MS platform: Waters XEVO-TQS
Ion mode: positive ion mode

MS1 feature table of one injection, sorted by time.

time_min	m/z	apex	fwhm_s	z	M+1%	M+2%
9.40	126.061	3.3e7	8	-	-	-
9.40	125.676	3.3e7	8	-	-	-
9.40	140.021	3.3e7	8	-	-	-
9.40	113.957	3.2e7	8	-	-	-
9.40	140.085	3.2e7	8	-	-	-
9.40	125.740	3.2e7	8	-	-	-
9.40	139.893	3.1e7	8	-	-	-
9.40	126.189	3.1e7	8	-	-	-
9.40	139.957	3.1e7	8	-	-	-
9.40	167.109	3.1e7	8	-	-	-
9.40	154.558	3.0e7	8	-	-	-
9.40	139.765	3.0e7	8	-	-	-
9.40	113.893	3.0e7	8	-	-	-
9.40	155.262	3.0e7	8	-	-	-
9.40	114.149	3.0e7	6	-	-	-
9.40	167.045	2.9e7	8	-	-	-
9.40	146.233	2.9e7	8	-	-	-
9.40	114.021	2.9e7	8	-	-	-
9.40	139.701	2.9e7	8	-	-	-
9.40	166.725	2.8e7	8	-	-	-
9.40	139.829	2.8e7	8	-	-	-
9.40	166.853	2.8e7	8	-	-	-
9.40	113.829	2.8e7	8	-	-	-
9.40	166.789	2.8e7	8	-	-	-
9.40	125.612	2.8e7	8	-	-	-
9.40	166.981	2.7e7	8	-	-	-
9.40	166.917	2.7e7	8	-	-	-
9.40	140.149	2.7e7	8	-	-	-
9.40	113.765	2.7e7	8	-	-	-
9.40	166.597	2.6e7	8	-	-	-
9.40	167.237	2.6e7	8	-	-	-
9.40	140.213	2.5e7	8	-	-	-
9.40	126.253	2.5e7	8	-	-	-
9.40	114.085	2.5e7	8	-	-	-
9.40	139.573	2.5e7	8	-	-	-
9.40	167.173	2.5e7	8	-	-	-
9.40	166.661	2.4e7	8	-	-	-
9.40	139.637	2.4e7	8	-	-	-
9.40	113.701	2.4e7	6	-	-	-
9.40	125.548	2.4e7	8	-	-	-
9.40	98.203	2.4e7	8	-	-	-
9.40	166.533	2.3e7	8	-	-	-
9.40	140.277	2.3e7	8	-	-	-
9.40	113.637	2.3e7	8	-	-	-
9.40	139.509	2.2e7	8	-	-	-
9.40	154.494	2.1e7	8	-	-	-
9.40	113.573	2.1e7	8	-	-	-
9.40	114.213	2.0e7	8	-	-	-
9.40	126.317	1.7e7	8	-	-	-
9.40	125.484	1.7e7	8	-	-	-
9.40	167.365	1.6e7	8	-	-	-
9.40	148.026	1.6e7	8	-	-	-
9.40	148.090	1.5e7	8	-	-	-
9.40	114.277	1.4e7	10	-	-	-
9.40	147.642	1.3e7	8	-	-	-
9.40	114.341	9.4e6	6	-	-	-
9.47	178.316	5.3e6	10	-	-	-
9.47	178.124	5.1e6	16	-	-	-
9.50	235.755	7.4e6	6	-	-	-
9.50	233.898	7.1e6	8	-	-	-
9.50	236.011	6.9e6	8	-	-	-
9.50	233.770	6.7e6	8	-	-	-
9.50	236.139	5.9e6	12	-	-	-
9.50	233.962	5.8e6	8	-	-	-
9.50	177.803	5.3e6	10	-	-	-
9.50	235.947	5.0e6	8	-	-	-
9.50	236.203	4.9e6	6	-	-	-
9.50	234.154	4.6e6	8	-	-	-
9.50	235.883	4.5e6	10	-	-	-
9.50	234.026	4.4e6	8	-	-	-
9.50	370.987	4.2e6	12	-	-	-
9.50	195.157	4.1e6	10	-	-	-
9.50	194.965	3.1e6	14	-	-	-
9.50	371.371	3.0e6	14	-	-	-
9.50	194.645	2.9e6	12	-	-	-
9.50	194.261	2.9e6	18	-	-	-
9.53	234.090	3.8e6	8	-	-	-
9.53	194.133	3.8e6	18	-	-	-
9.53	235.435	3.7e6	8	-	-	-
9.53	195.221	3.6e6	12	-	-	-
9.53	194.773	3.4e6	12	-	-	-
9.53	69.320	3.2e6	18	-	-	-
9.53	194.837	2.6e6	8	-	-	-
9.53	195.349	2.6e6	18	-	-	-
9.53	88.405	2.4e6	12	-	-	-
9.53	195.285	2.4e6	27	-	-	-
9.57	194.901	2.7e6	10	-	-	-
9.60	179.084	2.7e6	18	-	-	-
9.60	227.046	2.3e6	20	-	-	-
9.64	195.029	3.5e6	16	-	-	-
9.64	194.325	3.1e6	12	-	-	-
9.64	178.828	2.5e6	14	-	-	-
9.64	198.743	1.8e6	16	-	-	-
9.67	150.203	2.4e6	20	-	-	-
9.74	84.946	3.6e6	10	-	-	-
9.74	153.277	3.3e6	16	-	-	-
9.74	198.807	3.2e6	24	-	-	-
9.74	152.957	2.6e6	16	-	-	-
9.74	140.085	2.4e6	12	-	-	-
9.74	219.234	2.0e6	14	-	-	-
9.77	142.199	3.0e6	14	-	-	-
9.77	100.829	2.8e6	18	-	-	-
9.77	85.267	2.8e6	8	-	-	-
9.77	280.578	2.1e6	22	-	-	-
9.77	122.282	1.9e6	12	-	-	-
9.84	117.607	3.0e6	20	-	-	-
9.84	150.267	2.6e6	18	-	-	-
